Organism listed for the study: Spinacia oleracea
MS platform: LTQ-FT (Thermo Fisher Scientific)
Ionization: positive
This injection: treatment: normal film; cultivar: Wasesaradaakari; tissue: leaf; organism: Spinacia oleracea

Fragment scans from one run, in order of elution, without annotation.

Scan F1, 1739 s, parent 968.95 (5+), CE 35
mz Abund
685.31 8
741.77 18
840.58 5
1120.48 100
1157.94 8
1158.57 5
1195.73 4

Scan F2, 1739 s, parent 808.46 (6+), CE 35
mz Abund
685.50 18
742.11 36
760.07 100
767.39 14
840.81 40
846.81 19
847.42 16
900.37 17
903.64 33
919.38 41
1012.70 77
1013.33 48
1120.56 17
1121.21 11

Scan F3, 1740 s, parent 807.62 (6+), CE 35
mz Abund
685.20 10
741.67 14
742.42 10
759.89 87
767.33 11
788.17 10
838.11 9
840.91 26
846.95 25
899.96 8
903.45 31
919.09 48
1012.86 100
1120.54 20

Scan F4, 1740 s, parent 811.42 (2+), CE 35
mz Abund
666.13 22
680.08 73
681.01 16
722.55 14
727.69 7
736.58 100
737.43 18
788.16 15
793.48 8
1065.41 7
1164.46 18
1165.47 14
1221.49 10
1222.49 9

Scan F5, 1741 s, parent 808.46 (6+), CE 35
mz Abund
685.44 15
742.02 30
760.05 77
767.33 11
840.84 28
842.61 9
847.05 30
900.06 14
903.63 24
904.47 9
918.98 28
919.69 18
1013.07 100
1120.55 12

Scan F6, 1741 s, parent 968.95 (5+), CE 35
mz Abund
685.35 12
741.72 17
742.42 4
840.57 6
1012.75 7
1120.45 100
1158.05 15

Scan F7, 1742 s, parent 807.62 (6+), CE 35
mz Abund
602.62 10
685.24 14
732.92 10
741.95 33
759.84 76
840.63 28
846.72 15
847.53 13
900.42 9
903.33 20
919.16 40
1012.79 100
1050.48 9
1120.47 17

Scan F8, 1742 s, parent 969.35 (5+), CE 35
mz Abund
676.47 5
685.12 8
733.09 4
741.92 22
840.54 7
1012.74 5
1120.37 100
1158.15 9
1195.65 5

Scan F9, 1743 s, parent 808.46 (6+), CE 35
mz Abund
685.45 21
742.09 30
760.00 99
840.78 42
846.87 16
847.59 21
900.08 13
903.38 21
904.24 20
918.89 27
919.53 34
1012.39 30
1013.12 100
1120.56 26

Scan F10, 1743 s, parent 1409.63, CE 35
mz Abund
1374.63 100

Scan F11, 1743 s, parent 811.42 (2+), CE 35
mz Abund
666.04 38
680.00 100
680.89 18
722.63 27
736.30 87
736.98 88
788.10 19
793.12 14
1065.47 15
1066.47 9
1164.52 27
1165.51 22
1221.41 16
1222.45 12

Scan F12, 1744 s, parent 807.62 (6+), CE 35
mz Abund
602.70 7
685.17 9
741.85 26
759.86 59
767.32 10
840.33 8
840.98 20
846.99 24
899.90 15
903.48 25
918.97 39
919.73 8
1012.82 100
1120.34 15

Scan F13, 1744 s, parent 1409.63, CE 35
mz Abund
668.19 100

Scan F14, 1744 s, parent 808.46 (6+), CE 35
mz Abund
685.43 18
742.11 29
760.06 84
767.36 12
840.53 12
841.18 22
846.72 14
847.62 25
900.16 13
903.60 30
919.14 53
1013.07 100
1120.48 13
1121.18 15

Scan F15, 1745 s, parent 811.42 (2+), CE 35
mz Abund
666.06 23
680.02 72
680.98 9
722.36 11
723.05 10
736.54 100
737.41 20
788.44 11
793.06 8
1065.40 8
1164.38 19
1165.47 14
1221.49 10
1222.50 8

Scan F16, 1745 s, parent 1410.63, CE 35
mz Abund
795.62 49
1220.73 100

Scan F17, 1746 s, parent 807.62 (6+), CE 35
mz Abund
685.44 24
742.01 42
759.92 100
767.27 16
840.61 30
846.76 25
900.30 14
903.30 24
904.02 17
918.98 58
919.61 26
1012.61 76
1013.30 64
1120.50 31

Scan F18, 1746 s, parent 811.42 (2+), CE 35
mz Abund
665.75 9
666.46 17
680.06 71
680.97 15
722.68 17
736.55 100
737.50 23
787.75 9
788.51 11
1065.33 8
1164.50 18
1165.49 16
1166.51 7
1221.46 12

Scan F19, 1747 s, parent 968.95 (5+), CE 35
mz Abund
685.43 9
733.01 6
741.94 19
840.55 6
1012.76 6
1120.02 7
1120.70 100
1158.14 9

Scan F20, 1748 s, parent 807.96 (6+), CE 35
mz Abund
685.37 18
741.73 21
759.88 83
767.35 15
838.03 10
840.64 31
846.89 27
899.72 18
903.59 31
919.07 46
987.63 8
1012.84 100
1120.12 10
1120.73 12

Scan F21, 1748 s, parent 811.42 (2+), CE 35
mz Abund
665.80 13
666.57 16
679.69 35
680.45 48
722.35 9
723.00 15
736.57 100
737.37 21
788.49 15
1065.39 10
1164.42 20
1165.44 16
1221.51 10
1222.51 9

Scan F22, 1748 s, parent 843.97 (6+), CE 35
mz Abund
685.48 20
742.03 45
814.51 81
877.64 14
895.25 100
903.91 18
910.78 13
923.42 20
972.87 24
991.62 38
992.32 20
1072.63 14
1085.55 83
1193.44 22

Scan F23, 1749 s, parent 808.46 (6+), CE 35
mz Abund
685.45 15
741.69 16
742.40 13
759.87 54
760.51 18
840.78 34
846.77 12
847.41 13
900.46 10
903.78 29
919.08 36
919.88 10
1013.02 100
1120.83 16

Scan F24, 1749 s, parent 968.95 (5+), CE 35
mz Abund
685.35 9
741.95 17
840.58 7
1120.55 100
1158.09 9

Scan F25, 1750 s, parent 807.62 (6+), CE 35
mz Abund
685.28 14
741.71 24
742.55 14
759.94 97
837.99 14
840.76 36
847.00 42
899.91 15
903.61 29
918.98 42
919.76 10
1012.64 100
1013.32 53
1120.61 29

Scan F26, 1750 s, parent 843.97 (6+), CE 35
mz Abund
685.29 18
733.06 22
741.93 50
814.40 87
877.65 25
895.11 100
903.25 20
923.26 23
951.55 16
973.05 26
991.73 79
1085.33 75
1085.96 44
1123.23 17

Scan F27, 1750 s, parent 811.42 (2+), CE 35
mz Abund
666.10 21
679.78 38
680.54 43
722.31 8
723.01 12
736.53 100
737.42 18
788.06 15
793.07 7
1065.33 7
1164.44 19
1165.43 16
1221.46 10
1222.45 7

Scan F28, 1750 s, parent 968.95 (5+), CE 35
mz Abund
685.26 9
732.96 4
741.84 18
840.49 5
1012.57 5
1120.54 100
1158.07 9
1195.75 6

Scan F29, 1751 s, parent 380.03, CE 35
mz Abund
310.01 8
311.00 24
311.97 100

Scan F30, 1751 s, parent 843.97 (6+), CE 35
mz Abund
685.40 17
741.89 36
814.45 63
895.19 100
903.25 17
923.44 21
951.39 13
952.13 12
972.63 20
991.66 50
992.47 12
1085.36 84
1086.00 27
1193.30 26

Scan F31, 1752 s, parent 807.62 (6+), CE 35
mz Abund
602.49 7
732.86 8
741.84 25
759.93 80
767.08 11
837.73 9
840.70 24
842.55 9
847.06 20
899.84 15
903.59 28
918.99 42
1012.88 100
1120.62 15

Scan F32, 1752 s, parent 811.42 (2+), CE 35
mz Abund
665.78 14
666.42 14
680.03 62
680.93 13
722.60 16
727.84 7
736.54 100
737.41 21
788.12 14
1065.37 11
1164.47 16
1165.41 13
1221.52 12
1222.44 8

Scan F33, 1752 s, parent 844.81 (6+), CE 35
mz Abund
685.39 27
733.08 17
742.11 49
814.01 21
814.69 99
877.66 16
895.22 65
895.88 31
903.56 25
923.77 23
972.63 19
991.80 57
1085.71 100
1193.51 18

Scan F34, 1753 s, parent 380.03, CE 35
mz Abund
310.04 10
311.02 31
311.97 100

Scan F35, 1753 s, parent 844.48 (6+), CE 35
mz Abund
685.48 31
741.98 56
814.74 89
877.82 30
895.44 93
903.62 28
923.84 24
951.72 24
973.24 17
991.66 47
992.36 28
1085.09 21
1085.76 100
1193.32 20

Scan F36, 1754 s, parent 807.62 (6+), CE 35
mz Abund
685.34 10
741.88 23
759.91 75
767.12 7
790.56 8
837.95 9
840.74 35
847.02 22
900.15 11
903.52 27
918.86 18
919.58 21
1012.88 100
1120.68 16

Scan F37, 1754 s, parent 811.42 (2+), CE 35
mz Abund
666.08 25
680.12 74
680.98 13
722.63 16
723.39 6
736.65 100
737.44 20
788.11 18
1065.44 8
1066.36 8
1164.47 18
1165.51 19
1221.45 11
1222.46 11

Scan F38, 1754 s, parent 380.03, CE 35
mz Abund
310.06 12
311.11 37
311.93 100

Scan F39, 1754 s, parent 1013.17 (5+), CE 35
mz Abund
628.70 4
685.34 13
733.12 6
741.88 27
895.13 15
1085.49 13
1086.26 4
1193.00 100
1193.68 82
1194.67 4
1230.85 11
1231.57 6

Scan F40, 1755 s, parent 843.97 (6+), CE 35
mz Abund
685.43 23
741.78 37
814.42 98
877.55 21
895.06 77
895.79 19
903.30 24
910.70 14
923.57 20
972.75 29
991.75 49
1072.17 17
1085.48 100
1193.33 16

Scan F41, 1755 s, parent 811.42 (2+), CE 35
mz Abund
666.09 42
679.79 65
680.49 64
722.62 33
736.27 100
737.01 100
788.11 26
793.11 12
1065.36 14
1066.45 10
1164.46 33
1165.46 22
1221.52 18
1222.44 16

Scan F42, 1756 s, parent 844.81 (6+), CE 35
mz Abund
741.98 53
814.33 65
814.97 42
877.77 17
895.35 100
903.24 18
923.59 13
951.63 16
972.54 12
973.24 16
991.63 30
992.28 30
1085.39 55
1086.07 58

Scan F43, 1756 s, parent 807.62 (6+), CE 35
mz Abund
602.64 8
685.36 15
732.87 9
741.93 30
759.91 55
767.13 10
840.67 18
842.58 8
846.89 23
900.05 16
903.46 24
918.93 32
1012.82 100
1120.45 16

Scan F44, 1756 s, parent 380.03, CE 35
mz Abund
309.95 7
311.13 33
311.94 100

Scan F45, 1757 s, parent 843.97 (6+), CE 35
mz Abund
685.40 23
732.81 12
741.81 34
814.50 58
894.93 50
895.59 44
903.36 14
910.78 21
923.44 12
973.07 13
991.84 51
1072.58 14
1085.47 100
1193.21 16

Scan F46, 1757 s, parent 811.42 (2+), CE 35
mz Abund
666.04 32
666.92 10
680.05 100
680.96 17
722.62 27
736.25 67
736.96 88
788.10 26
793.25 11
1065.44 12
1164.44 26
1165.48 25
1221.45 14
1222.49 13

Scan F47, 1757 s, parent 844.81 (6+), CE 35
mz Abund
685.38 18
742.09 42
814.05 16
814.72 99
877.80 24
895.27 81
896.01 22
904.09 21
972.48 14
973.24 17
991.92 60
1085.54 100
1086.31 20
1193.16 13

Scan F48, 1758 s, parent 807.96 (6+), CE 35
mz Abund
685.70 14
741.83 24
759.83 69
767.15 11
840.58 24
846.89 25
899.98 15
903.40 17
904.01 9
918.79 24
919.43 24
1012.93 100
1050.38 7
1120.56 25

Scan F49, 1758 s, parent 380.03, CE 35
mz Abund
309.99 8
310.96 28
311.96 100

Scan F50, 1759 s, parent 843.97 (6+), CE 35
mz Abund
685.48 18
733.06 13
741.96 54
814.55 100
877.76 32
895.49 94
903.48 24
952.07 16
972.87 20
991.89 54
992.66 20
1085.08 19
1085.81 94
1193.39 18

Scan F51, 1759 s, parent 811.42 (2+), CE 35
mz Abund
666.10 23
679.72 34
680.44 42
722.38 6
723.01 10
727.61 7
736.57 100
737.40 14
788.11 14
1065.40 9
1164.44 18
1165.41 16
1221.47 10
1222.49 8

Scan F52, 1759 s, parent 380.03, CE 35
mz Abund
310.13 8
311.18 32
312.01 100

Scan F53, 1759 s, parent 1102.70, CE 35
mz Abund
339.27 11
485.17 16
486.25 17
607.36 9
608.27 8
647.26 22
648.31 36
665.24 86
666.36 100
892.31 9
893.39 8
1044.44 23
1084.01 14
1084.69 32

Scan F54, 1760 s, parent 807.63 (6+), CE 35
mz Abund
685.44 16
742.01 25
759.55 12
760.17 65
767.47 15
840.90 40
847.08 31
900.19 19
903.91 22
918.90 23
919.60 28
1012.38 29
1013.19 100
1120.62 17

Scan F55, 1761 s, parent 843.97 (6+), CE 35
mz Abund
676.43 18
685.47 33
742.01 38
790.76 14
814.47 85
877.72 23
895.22 95
903.64 22
951.37 13
991.68 45
992.33 26
1072.32 15
1085.63 100
1193.26 17

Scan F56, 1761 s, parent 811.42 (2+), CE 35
mz Abund
666.12 22
680.02 68
680.91 16
722.61 18
727.69 9
736.58 100
737.54 17
787.77 7
788.47 11
1065.36 10
1164.44 21
1165.50 15
1221.39 9
1222.44 9

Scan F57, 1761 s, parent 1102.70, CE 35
mz Abund
339.11 8
485.44 25
486.34 25
607.20 10
608.30 14
647.26 28
648.26 36
665.27 96
666.26 100
892.30 7
893.19 10
1044.43 20
1083.80 18
1084.59 30

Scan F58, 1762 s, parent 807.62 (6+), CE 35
mz Abund
685.24 13
732.99 9
741.67 14
759.78 56
767.11 8
840.70 23
846.92 19
847.67 8
900.40 8
903.22 17
904.01 10
919.06 29
1012.86 100
1120.42 15

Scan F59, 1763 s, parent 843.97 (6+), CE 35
mz Abund
685.42 12
741.92 36
814.40 77
877.69 16
895.21 100
903.51 17
910.75 11
923.55 12
951.78 14
991.72 43
1072.27 10
1085.33 49
1085.95 19
1193.15 15

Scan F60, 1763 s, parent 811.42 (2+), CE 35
mz Abund
666.06 24
680.05 70
680.98 11
722.27 10
722.97 7
736.56 100
737.39 14
788.11 17
793.15 6
1065.40 8
1164.48 23
1165.48 15
1221.47 12
1222.57 9
